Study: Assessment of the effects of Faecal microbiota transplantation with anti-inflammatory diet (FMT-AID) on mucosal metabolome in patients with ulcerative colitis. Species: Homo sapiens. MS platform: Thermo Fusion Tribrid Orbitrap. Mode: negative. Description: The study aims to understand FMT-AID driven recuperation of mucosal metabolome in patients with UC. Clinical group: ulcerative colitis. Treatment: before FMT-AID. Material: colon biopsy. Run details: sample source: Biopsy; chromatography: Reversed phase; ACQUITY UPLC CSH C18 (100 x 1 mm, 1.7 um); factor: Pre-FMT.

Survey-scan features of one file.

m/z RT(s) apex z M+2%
209.0820 562 1.7e4 - -
309.1017 562 1.4e4 - -
432.2240 562 1.4e4 - -
469.1532 562 1.1e4 - -
164.0716 562 9.8e3 - -
498.2896 562 8.6e3 - -
293.1797 564 4.7e4 - -
392.2292 564 4.3e4 - -
365.2101 564 3.9e4 - -
397.2207 564 3.8e4 1 -
750.1378 564 3.7e4 - -
233.1184 564 3.1e4 - -
335.2230 564 2.5e4 - -
600.2967 564 1.5e4 - -
301.1659 564 1.5e4 - -
254.0130 564 1.1e4 - -
130.9468 564 1.1e4 - -
208.9215 564 1.1e4 - -
285.1709 564 1.0e4 - -
413.2548 566 3.9e4 - -
91.0130 566 3.8e4 - -
421.2210 566 3.6e4 - -
420.1885 566 1.7e4 - -
239.0598 566 1.4e4 - -
195.1027 566 1.2e4 - -
403.1895 568 1.0e5 - -
227.0481 568 9.5e4 - -
430.2082 568 6.2e4 - -
185.1183 568 6.0e4 - -
499.1642 568 3.6e4 - -
229.0452 568 2.6e4 - -
223.1340 568 2.0e4 - -
118.9326 568 1.3e4 - -
785.4747 569 1.0e5 1 28
191.1077 569 7.2e4 - -
464.2766 569 7.1e4 1 -
394.2965 569 5.4e4 - -
105.0623 569 2.4e4 - -
218.9635 569 2.0e4 - -
715.4562 569 1.3e4 - -
130.9470 569 1.2e4 - -
310.9312 571 9.0e4 - -
256.1919 571 7.3e4 - -
316.9480 571 7.0e4 - -
700.4369 571 6.9e4 1 -
420.2701 571 6.4e4 - -
686.4212 571 5.1e4 1 -
420.1513 571 3.3e4 - -
384.9355 571 3.1e4 - -
504.3083 571 2.8e4 - -
508.2032 571 2.5e4 - -
215.1654 571 1.8e4 - -
641.4039 571 1.6e4 - -
452.9230 571 1.4e4 - -
396.8910 571 1.3e4 - -
320.8866 571 8.7e3 - -
211.1340 573 4.4e4 - -
315.1815 573 4.1e4 - -
331.1917 573 2.0e4 - -
68.9955 573 1.2e4 - -
294.9537 573 9.2e3 - -
330.8991 573 9.0e3 - -
377.1583 575 1.1e5 - -
221.1547 575 9.8e4 - -
227.1289 575 8.1e4 - -
378.9185 575 5.2e4 - -
355.1763 575 5.1e4 - -
90.9941 575 4.2e4 - -
195.1391 575 3.8e4 - -
255.0795 575 3.2e4 - -
209.1547 575 3.2e4 - -
293.1659 575 3.2e4 - -
326.9034 575 1.7e4 - -
130.9284 575 1.5e4 - -
323.1864 575 1.4e4 - -
329.1526 576 6.8e4 - -
210.0772 576 5.6e4 - -
429.1507 576 4.0e4 - -
481.2997 576 3.9e4 1 -
91.0055 576 3.8e4 - -
337.1661 576 2.8e4 - -
447.1662 576 2.7e4 - -
356.1713 576 2.5e4 - -
464.3147 576 2.1e4 - -
393.1012 576 2.0e4 - -
446.9057 576 1.9e4 - -
594.3780 576 1.6e4 - -
287.1865 576 1.5e4 - -
299.1865 576 1.3e4 - -
238.9317 576 1.3e4 - -
394.8908 576 1.1e4 - -
112.9875 576 1.0e4 - -
498.2896 576 1.0e4 - -
260.9022 576 9.3e3 - -
112.9723 576 9.1e3 - -
164.9569 576 9.1e3 - -
138.0195 576 8.7e3 - -
115.9069 576 8.2e3 - -
528.2636 576 8.2e3 - -
377.2335 578 8.5e4 - -
636.3499 578 8.5e4 1 -
315.1967 578 8.1e4 - -
401.1946 578 8.1e4 - -
169.1233 578 6.3e4 - -
462.2992 578 6.2e4 - -
339.1816 578 4.0e4 - -
129.9756 578 3.7e4 - -
325.2020 578 3.3e4 - -
338.2338 578 2.1e4 - -
704.3376 578 2.1e4 - -
129.9362 578 1.8e4 - -
372.9016 578 1.4e4 - -
262.9119 578 1.2e4 - -
443.1560 578 1.2e4 - -
618.3781 578 1.2e4 - -
125.0355 578 8.8e3 - -
355.2491 580 7.3e4 1 -
215.1289 580 6.3e4 - -
558.3334 580 3.1e4 - -
307.1916 580 3.1e4 - -
426.2265 580 2.9e4 - -
172.9579 580 2.2e4 - -
177.0557 580 1.2e4 - -
342.1828 580 1.2e4 - -
255.1603 582 8.7e4 - -
346.1774 582 8.5e4 - -
255.1214 582 5.1e4 - -
307.1550 582 1.8e4 - -
326.2339 582 1.5e4 - -
437.2674 582 1.3e4 - -
279.1604 582 1.3e4 - -
160.9763 582 9.6e3 - -
211.0613 582 9.0e3 - -
227.1653 584 9.3e4 - -
357.2648 584 8.6e4 1 -
413.2176 584 6.9e4 - -
343.1399 584 6.2e4 - -
506.3253 584 6.2e4 1 -
399.2025 584 5.2e4 - -
741.4380 584 5.1e4 - -
425.3023 584 5.0e4 - -
491.2287 584 3.2e4 - -
581.2393 584 2.7e4 - -
457.1909 584 2.3e4 - -
465.2482 584 1.9e4 - -
295.1555 584 1.8e4 - -
377.2545 584 1.8e4 - -
247.1705 584 1.8e4 - -
411.2751 584 1.3e4 - -
239.1654 584 9.3e3 - -
395.2207 585 7.8e4 1 -
387.1945 585 3.4e4 - -
283.2434 585 3.0e4 - -
229.1810 585 2.1e4 - -
435.2868 585 2.1e4 - -
267.1603 585 2.1e4 - -
499.2914 585 2.0e4 - -
173.1182 585 1.7e4 - -
392.2081 585 1.2e4 - -
571.3709 585 1.2e4 - -
201.1133 585 9.8e3 - -
501.2821 587 1.3e4 - -
257.1396 587 1.2e4 - -
535.2662 589 8.5e4 - -
435.1496 589 4.9e4 - -
237.1497 589 3.0e4 - -
427.1583 589 2.2e4 - -
489.2702 589 1.5e4 - -
197.1183 589 1.1e4 - -
329.1970 589 1.0e4 - -
287.2230 591 2.2e4 - -
894.5149 591 9.3e3 - -
359.2227 593 6.3e4 1 -
717.4378 593 6.0e4 1 -
451.1635 593 4.3e4 1 47
311.1858 593 4.2e4 - -
480.3269 593 2.3e4 - -
480.4227 593 2.2e4 - -
193.0999 593 1.9e4 - -
257.1760 594 9.2e4 - -
173.5387 594 6.1e4 - -
241.1447 594 4.8e4 - -
580.2351 594 4.4e4 - -
469.3648 594 4.2e4 - -
269.1760 594 3.4e4 - -
281.1759 594 2.7e4 - -
961.6283 594 2.5e4 1 -
305.1757 594 1.8e4 - -
538.2683 594 1.4e4 - -
317.2120 594 9.8e3 - -
403.2102 596 4.9e4 - -
349.2384 596 4.6e4 1 -
480.3304 596 4.0e4 1 -
303.2431 596 3.7e4 - -
303.1764 596 3.3e4 - -
303.2900 596 2.6e4 - -
374.3276 596 2.6e4 - -
432.1611 596 2.4e4 - -
480.4290 596 2.3e4 - -
501.1785 596 2.0e4 - -
691.4255 596 1.8e4 - -
363.2099 596 1.7e4 - -
325.1957 596 1.3e4 - -
120.0770 596 1.3e4 - -
401.1640 596 1.2e4 - -
530.3251 596 1.1e4 - -
475.1977 598 1.1e5 - -
488.3147 598 9.2e4 1 -
690.3962 598 6.2e4 1 -
490.1664 598 6.2e4 1 -
201.1496 598 4.3e4 - -
243.1967 598 4.0e4 - -
439.2078 598 3.5e4 - -
343.2126 598 3.0e4 - -
316.2576 598 2.4e4 - -
449.1632 598 2.2e4 - -
238.0722 598 2.2e4 - -
265.1810 598 1.8e4 - -
417.2137 598 1.8e4 - -
480.3360 598 1.8e4 - -
448.1561 598 1.8e4 - -
376.9854 598 1.7e4 - -
610.2676 598 1.5e4 - -
480.3417 598 1.4e4 - -
418.1818 598 1.2e4 - -
433.1910 600 1.1e5 1 -
616.2847 600 4.5e4 1 -
334.0910 600 4.3e4 - -
422.1324 600 3.9e4 - -
607.4736 600 3.8e4 1 -
303.2445 600 3.5e4 - -
302.0803 600 2.9e4 - -
300.2545 600 2.8e4 - -
709.3989 600 1.7e4 - -
303.2489 600 1.4e4 - -
75.8080 600 1.2e4 - -
328.7642 601 8.8e4 - -
330.7621 601 8.4e4 - -
339.2095 601 4.7e4 1 -
265.1568 601 2.0e4 - -
303.2195 601 1.8e4 - -
303.2932 601 1.7e4 - -
303.1356 601 1.5e4 - -
254.0129 601 9.7e3 - -
229.0540 601 8.5e3 - -
313.2385 603 9.6e4 1 -
303.2227 603 3.8e4 - -
380.2808 603 3.4e4 - -
303.1732 603 2.4e4 - -
255.2331 603 1.7e4 - -
160.9354 603 1.6e4 - -
133.0141 603 9.5e3 - -
440.2115 603 8.8e3 - -
453.3335 605 1.1e5 - -
275.1654 605 8.3e4 1 -
347.1840 605 8.1e4 - -
528.1778 605 5.7e4 - -
264.0879 605 4.2e4 - -
443.3047 605 3.2e4 - -
435.2966 605 2.2e4 - -
398.1322 605 2.0e4 - -
424.1293 605 1.3e4 - -
295.1917 607 7.4e4 - -
271.1916 607 5.7e4 - -
283.1916 607 5.1e4 - -
367.1915 607 5.1e4 - -
491.2763 607 4.2e4 - -
666.3962 607 3.9e4 1 -
118.9267 607 3.9e4 - -
307.1915 607 3.4e4 - -
347.1994 607 3.2e4 - -
391.2702 609 5.7e4 - -
247.1705 609 5.3e4 - -
239.0676 609 2.8e4 - -
341.2335 609 2.2e4 - -
325.1953 609 1.9e4 - -
605.4426 609 1.5e4 - -
112.9988 609 1.1e4 - -
232.9319 609 1.1e4 - -
116.9305 609 1.1e4 - -
407.2804 610 1.0e5 - -
645.3398 610 5.1e4 - -
291.1642 610 1.6e4 - -
255.1967 610 1.5e4 - -
414.3226 610 1.2e4 - -
409.1911 610 1.2e4 - -
402.3590 612 7.4e4 - -
389.2369 612 5.0e4 1 -
302.6336 612 4.0e4 - -
355.1951 612 2.7e4 - -
470.3488 612 2.5e4 - -
666.0602 612 2.5e4 - -
257.2124 612 2.4e4 - -
534.3568 612 2.3e4 - -
130.9289 612 2.1e4 - -
377.2101 612 2.0e4 - -
325.2384 612 1.9e4 - -
197.0408 612 1.8e4 - -
642.3958 612 1.5e4 - -
424.1562 612 1.5e4 - -
104.9537 612 1.3e4 - -
597.4852 612 1.0e4 - -
178.9772 612 9.4e3 - -
315.1967 614 7.4e4 - -
427.1639 614 3.7e4 - -
157.0869 614 3.5e4 - -
371.1996 614 3.5e4 - -
466.1666 614 2.9e4 - -
328.6639 614 2.7e4 - -
408.1611 614 2.3e4 - -
429.1593 614 1.5e4 - -
207.1027 614 1.3e4 - -
145.0869 614 1.2e4 - -
589.3346 614 9.1e3 - -
467.3491 616 7.5e4 - -
299.1489 616 5.9e4 - -
361.1997 616 3.9e4 - -
662.3655 616 3.4e4 - -
325.1727 616 2.5e4 - -
283.1375 616 2.3e4 - -
453.2316 616 1.7e4 - -
570.4662 616 1.5e4 - -
66.0419 616 1.4e4 - -
471.2425 616 1.3e4 - -
512.2689 616 1.2e4 - -
291.1965 616 1.2e4 - -
112.0515 616 1.2e4 - -
199.0071 616 1.1e4 - -
499.3104 616 1.1e4 - -
240.0807 616 1.1e4 - -
325.2021 616 1.0e4 - -
412.9665 616 9.8e3 - -
124.0403 616 9.6e3 - -
309.1747 617 7.6e4 - -
341.1794 617 5.1e4 - -
305.2123 617 3.9e4 - -
477.2497 617 3.6e4 - -
157.0117 617 3.5e4 - -
580.4950 617 3.1e4 1 -
229.1810 617 2.7e4 - -
367.1586 617 2.6e4 - -
595.2892 617 2.2e4 - -
521.3307 617 1.8e4 - -
666.4416 617 1.3e4 - -
537.3268 617 1.3e4 - -
657.3320 617 1.3e4 - -
289.1481 617 1.3e4 - -
461.1591 617 1.2e4 - -
297.1627 617 9.6e3 - -
169.0869 617 9.0e3 - -
309.2073 619 1.0e5 1 -
192.9288 619 1.0e5 - -
393.1718 619 8.1e4 1 -
310.9312 619 6.4e4 - -
385.1998 619 6.2e4 - -
383.2229 619 5.7e4 - -
377.2730 619 5.2e4 1 25
194.9243 619 4.2e4 - -
165.0407 619 3.3e4 - -
323.1687 619 3.3e4 - -
365.1404 619 3.3e4 - -
297.2073 619 3.0e4 - -
249.1531 619 2.7e4 - -
226.9660 619 2.5e4 - -
148.9187 619 2.5e4 - -
333.1356 619 2.0e4 - -
510.2530 619 1.9e4 - -
304.9143 619 1.9e4 - -
356.9794 619 1.5e4 - -
339.2115 619 1.5e4 - -
184.9159 619 1.3e4 - -
418.2448 619 1.3e4 - -
175.0783 619 1.3e4 - -
384.9356 619 1.2e4 - -
886.5541 619 9.9e3 - -
802.5620 619 9.7e3 - -
160.9765 619 9.5e3 - -
563.3357 619 9.5e3 - -
555.2732 619 9.2e3 - -
481.2996 621 9.8e4 1 -
285.2073 621 9.0e4 - -
509.2886 621 7.9e4 - -
328.1622 621 7.3e4 - -
146.9232 621 5.9e4 - -
574.3129 621 5.1e4 - -
750.5289 621 5.1e4 1 -
407.1875 621 4.9e4 - -
316.9480 621 4.1e4 - -
378.9185 621 2.9e4 - -
327.1639 621 2.9e4 - -
260.9165 621 2.6e4 - -
173.9261 621 2.0e4 - -
535.3108 621 2.0e4 - -
353.1795 621 1.8e4 - -
295.1375 621 1.8e4 - -
328.9038 621 1.6e4 - -
644.3932 621 1.6e4 - -
495.2794 621 1.5e4 - -
455.2478 621 1.4e4 - -
670.4723 621 1.4e4 - -
